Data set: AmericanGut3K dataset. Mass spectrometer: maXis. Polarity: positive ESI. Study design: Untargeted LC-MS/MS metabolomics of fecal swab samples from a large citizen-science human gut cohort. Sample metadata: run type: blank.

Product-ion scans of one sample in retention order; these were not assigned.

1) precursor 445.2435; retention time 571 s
peakList = [(445.2402, 100), (443.3362, 52), (399.2375, 10), (443.2359, 6), (399.1647, 6), (121.0593, 5), (107.9689, 5), (162.1138, 5), (91.0551, 5), (342.1753, 4), (151.0294, 4), (442.3954, 4), (426.3417, 4), (161.0133, 4), (275.8746, 4), (443.1689, 3), (443.5381, 3), (442.4582, 3), (442.2828, 3), (339.2078, 3), (212.1117, 3)]

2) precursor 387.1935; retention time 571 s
peakList = [(387.1982, 100), (385.2527, 27), (385.2913, 14), (341.2041, 7), (259.0806, 5), (339.3499, 5), (133.0858, 4), (141.0569, 4), (207.0338, 4), (199.0866, 3), (384.4615, 3), (80.9471, 3)]

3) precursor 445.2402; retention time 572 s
peakList = [(445.2409, 100), (443.3047, 28), (384.9542, 9), (223.1421, 9), (399.2183, 8), (443.2585, 8), (82.9472, 6), (135.1113, 6), (81.0672, 6), (140.0499, 5), (387.2105, 5), (177.0717, 5), (205.1883, 5), (89.0573, 4), (291.2076, 4), (125.1014, 4), (189.0842, 4), (225.0293, 3), (369.2785, 3)]

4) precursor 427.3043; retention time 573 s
peakList = [(427.3033, 100), (134.0907, 10), (184.8168, 8), (284.8148, 8), (285.2654, 8), (97.0955, 7), (164.9021, 6), (195.0969, 6), (425.2106, 5), (410.3979, 5), (199.9662, 5), (425.1848, 4)]

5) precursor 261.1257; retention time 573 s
peakList = [(261.1284, 100), (161.0959, 5), (259.0543, 4)]

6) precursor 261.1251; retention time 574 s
peakList = [(184.1409, 100), (175.0268, 74), (132.9881, 61), (138.0515, 42)]

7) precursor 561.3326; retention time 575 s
peakList = [(561.3252, 100), (559.3821, 76), (559.5098, 19), (310.3080, 15), (282.2800, 14), (309.3180, 7), (515.3232, 6), (231.0652, 5), (184.0570, 4), (191.9031, 4), (485.2428, 4), (310.2711, 4), (537.4285, 4), (133.0507, 3), (200.1197, 3), (221.0787, 3), (492.9221, 3), (225.1442, 3), (318.3017, 3), (557.1848, 3), (395.3489, 3), (544.5168, 3)]

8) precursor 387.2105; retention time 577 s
peakList = [(385.2567, 100), (385.2970, 37), (341.1912, 26), (339.3429, 15), (177.1065, 13), (97.0624, 13), (251.1490, 12), (385.2088, 11), (256.2596, 10), (88.0470, 9), (80.9464, 9), (188.9133, 8), (382.1381, 8)]

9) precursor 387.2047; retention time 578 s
peakList = [(385.2520, 100), (341.1893, 64), (385.2923, 24), (273.1646, 16), (385.1796, 15), (339.2281, 14), (331.3271, 13), (154.1349, 11), (168.0725, 11), (339.3420, 11), (368.3302, 11), (175.1109, 9), (371.2274, 9), (278.2520, 8)]

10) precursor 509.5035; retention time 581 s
peakList = [(509.5076, 100), (254.2475, 88), (282.2807, 62), (506.5273, 46), (271.2705, 28), (507.5338, 26), (226.2146, 17), (281.2928, 16), (299.3060, 16), (255.2531, 15), (253.2621, 12), (311.3073, 11), (283.2635, 10), (284.2883, 10), (283.2873, 9), (221.1398, 9), (265.1376, 8), (140.9734, 8), (284.3320, 8), (450.2115, 8), (272.2961, 8), (328.3336, 7)]

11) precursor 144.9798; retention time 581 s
peakList = [(121.9651, 100), (131.9620, 55), (144.9827, 34), (103.9551, 5), (90.9319, 5)]

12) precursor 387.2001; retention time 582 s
peakList = [(387.1965, 100), (385.2528, 38), (185.8883, 10), (341.1773, 7), (80.9467, 6), (328.1150, 6), (341.2043, 6), (285.1568, 5), (189.0558, 5), (227.0838, 5), (284.1537, 5), (87.0418, 4), (385.0549, 4), (385.3417, 4), (120.9677, 3)]

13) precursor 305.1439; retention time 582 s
peakList = [(303.1339, 100), (80.9461, 75), (261.1119, 46), (303.3087, 34), (303.1829, 26)]

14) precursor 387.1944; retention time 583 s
peakList = [(387.1966, 100), (385.2607, 38), (341.1928, 16), (342.1897, 13), (168.0761, 11), (133.0887, 10), (283.1796, 10), (123.1155, 9), (100.0736, 8), (162.1029, 8), (235.0421, 8), (343.1913, 7), (207.1392, 6), (368.2765, 6), (243.1235, 5)]

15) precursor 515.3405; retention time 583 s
peakList = [(515.3455, 100), (283.2661, 16), (512.5131, 15), (190.8978, 12), (155.0351, 11), (513.4717, 9), (256.2640, 9), (421.8282, 9), (412.2814, 8), (454.7992, 8), (513.3347, 8), (145.0983, 7), (387.9803, 7), (256.8124, 7), (412.3975, 7), (288.9346, 6), (512.3762, 6), (513.4211, 6), (90.9661, 5), (251.0484, 5), (470.3086, 5), (427.2589, 5)]

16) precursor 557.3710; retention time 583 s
peakList = [(554.4305, 100), (87.0432, 71), (515.3190, 63), (261.1839, 54), (355.0818, 47), (555.4341, 47), (392.1585, 44), (555.3250, 44), (206.1410, 42), (222.9746, 42), (554.3528, 42), (411.2656, 40), (541.4465, 40), (115.0375, 38), (343.0439, 38), (358.0746, 33), (423.2727, 32), (391.2179, 31), (554.8843, 31), (400.0128, 29), (400.2320, 28), (555.3940, 28)]

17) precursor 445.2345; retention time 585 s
peakList = [(445.2390, 100), (443.3338, 50), (399.2333, 22), (359.0204, 8), (80.9450, 5), (260.8752, 5), (329.1725, 4), (443.2514, 4), (196.0897, 4), (371.2275, 4), (267.1689, 4), (353.2210, 4), (442.3562, 4), (443.1031, 4), (107.9650, 3), (310.9131, 3), (90.9760, 3), (443.4419, 3)]

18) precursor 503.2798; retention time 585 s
peakList = [(503.2811, 100), (457.2809, 13), (501.3364, 9), (458.2800, 6), (233.1855, 5), (120.9942, 4), (341.1984, 4), (369.2396, 4), (255.2346, 4), (315.1171, 3), (500.3238, 3), (87.0510, 3), (203.0609, 3), (287.9876, 3), (295.1923, 3)]

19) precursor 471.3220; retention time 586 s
peakList = [(471.3275, 100), (408.2393, 6), (433.7952, 5), (171.1372, 5), (187.0333, 5), (210.1096, 4), (353.2578, 4), (354.2599, 4), (89.0563, 4), (424.0871, 4), (430.9940, 4), (134.0185, 4), (468.5486, 3), (191.1784, 3), (300.9753, 3)]

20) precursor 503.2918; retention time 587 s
peakList = [(458.2781, 100), (175.1367, 65), (501.3347, 54), (457.2724, 44), (80.9479, 31), (197.1240, 25), (457.1991, 22), (430.1928, 21), (357.1425, 21), (371.2336, 21), (437.2272, 21), (453.1761, 21), (459.2721, 20), (292.0414, 18), (332.1487, 18), (333.0156, 18), (501.4871, 17), (459.3631, 16), (399.2351, 15), (289.2904, 14), (353.9000, 13), (460.2161, 13)]

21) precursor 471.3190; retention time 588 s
peakList = [(468.3526, 100), (190.9078, 95), (408.2870, 63), (133.0841, 56), (148.1143, 56), (468.5037, 56), (112.0816, 54), (137.0079, 54), (401.2962, 54), (331.3368, 51), (282.9843, 49), (304.9768, 49), (400.9920, 49), (468.5593, 46), (469.3340, 46), (303.3058, 44), (348.2276, 44), (469.1544, 44)]

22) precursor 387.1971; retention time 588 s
peakList = [(387.1974, 100), (385.2560, 34), (341.1858, 11), (385.2138, 5), (154.9639, 5), (371.2232, 4), (82.9422, 4), (90.9740, 4), (330.9895, 4), (184.8881, 3), (163.1498, 3), (212.2027, 3), (226.9473, 3), (330.3289, 3), (338.3392, 3)]

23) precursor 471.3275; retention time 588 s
peakList = [(471.3336, 100), (469.1981, 8), (453.9177, 8), (469.3079, 8), (468.3031, 6), (339.9718, 6), (310.2409, 6), (353.2676, 6), (408.2650, 6), (468.3507, 6), (306.9148, 5), (227.1039, 5), (468.2794, 5), (400.9492, 4), (298.8689, 4), (409.2503, 4), (428.2745, 4), (189.1655, 3), (468.5341, 3)]

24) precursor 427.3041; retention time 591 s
peakList = [(427.3019, 100), (190.9031, 11), (425.2034, 7), (171.1357, 6), (370.0574, 5), (237.1139, 5), (157.1208, 4), (114.0870, 4), (391.2567, 4), (90.9805, 4), (243.1734, 4), (171.0556, 3), (381.3052, 3), (151.0349, 3), (177.1085, 3)]

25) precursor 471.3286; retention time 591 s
peakList = [(471.3286, 100), (468.5456, 7), (187.0959, 7), (469.2065, 6), (233.9861, 6), (468.2317, 6), (468.2948, 6), (469.3731, 6), (404.7274, 4), (468.3363, 4), (468.4683, 4), (424.1050, 4), (388.0055, 3), (423.3194, 3), (468.9884, 3), (469.2855, 3)]

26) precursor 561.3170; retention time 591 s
peakList = [(559.3799, 100), (561.3232, 52), (559.5189, 36), (515.3231, 12), (559.3268, 12), (310.3098, 11), (559.2348, 8), (330.8395, 8), (432.3669, 7), (158.9653, 7), (559.1356, 6), (541.3981, 5), (282.2750, 5), (230.9842, 5), (281.2983, 5), (81.0682, 4), (191.0950, 4), (309.2645, 4), (487.1770, 4), (123.1149, 4), (203.1778, 4), (233.2224, 4)]

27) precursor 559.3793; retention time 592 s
peakList = [(559.3835, 100), (557.3813, 31), (515.3340, 16), (556.4094, 13), (206.1380, 11), (556.3430, 11), (343.7626, 10), (442.2825, 9), (87.0318, 9), (190.8953, 9), (554.9726, 9), (457.2822, 8), (146.1132, 7), (226.9508, 7), (393.2169, 7), (279.2211, 7), (283.2625, 6), (331.1608, 6), (539.1613, 6), (392.2025, 6), (219.0589, 6), (389.2506, 6)]

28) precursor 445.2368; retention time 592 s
peakList = [(445.2388, 100), (443.3311, 34), (443.2940, 31), (341.1943, 13), (400.2367, 11), (80.9474, 10), (107.9642, 9), (152.0650, 7), (318.0374, 7), (127.1448, 6), (443.2335, 6), (144.0888, 6), (161.1296, 6), (259.0788, 5), (399.2418, 5), (377.1322, 5), (278.0350, 4), (190.8960, 4), (399.2209, 4), (276.0362, 4), (370.1313, 3), (403.9714, 3)]

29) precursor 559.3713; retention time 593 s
peakList = [(515.3223, 100), (532.3494, 63), (124.0813, 59), (203.1280, 59), (298.2648, 59), (82.0334, 57), (241.8230, 55), (536.3559, 55), (556.5210, 54), (557.3812, 54), (526.2723, 52), (175.1479, 50), (556.3801, 50), (87.0414, 48), (557.3482, 48), (93.0671, 45), (149.0165, 45), (261.1672, 45), (300.1996, 41), (353.0626, 39), (360.2046, 39), (370.2366, 39)]

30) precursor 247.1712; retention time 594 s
peakList = [(124.0850, 100), (206.1420, 16), (189.1137, 10), (80.9486, 9), (103.0145, 7), (125.0949, 6), (85.0633, 5), (165.1090, 5), (184.8891, 4), (206.1086, 3)]
